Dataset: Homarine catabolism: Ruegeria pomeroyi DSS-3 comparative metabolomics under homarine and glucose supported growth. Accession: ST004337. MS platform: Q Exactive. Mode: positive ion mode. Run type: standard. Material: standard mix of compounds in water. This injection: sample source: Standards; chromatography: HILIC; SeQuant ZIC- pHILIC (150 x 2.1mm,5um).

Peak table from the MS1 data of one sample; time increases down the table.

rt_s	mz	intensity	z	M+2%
136	99.0922	1.4e5	-	-
136	127.0868	1.3e5	-	-
136	168.1133	1.2e5	-	-
136	88.0511	1.2e5	-	-
136	84.0563	1.2e5	-	-
136	194.1177	1.0e5	-	-
136	141.0658	9.9e4	-	-
136	130.0613	9.6e4	-	-
136	218.1024	9.0e4	-	-
136	143.0816	8.7e4	-	-
136	100.0873	8.5e4	-	-
136	85.0402	8.3e4	-	-
136	129.1024	7.7e4	-	-
136	157.0496	7.4e4	-	-
136	180.0644	7.1e4	-	-
136	96.0561	7.0e4	-	-
136	69.0454	6.9e4	-	-
136	100.0398	6.9e4	-	-
136	168.0769	6.7e4	-	-
136	113.0461	6.2e4	-	-
136	159.0765	5.2e4	-	-
136	111.0669	4.8e4	-	-
136	197.0421	4.8e4	-	-
136	191.1108	4.7e4	-	-
136	76.0764	4.0e4	-	-
136	202.1079	3.9e4	-	-
136	153.1023	3.7e4	-	-
136	216.1233	3.2e4	-	-
136	189.1234	3.2e4	-	-
136	133.0633	2.7e4	-	-
137	308.1161	1.6e5	-	-
137	208.1182	1.3e5	-	-
137	170.1176	1.2e5	-	-
137	188.1281	7.7e4	-	-
137	373.1471	6.6e4	-	-
137	146.0812	4.3e4	-	-
137	330.2636	2.5e4	-	-
138	229.0683	2.6e5	-	-
138	229.0473	1.8e5	-	-
138	403.1576	1.8e5	-	-
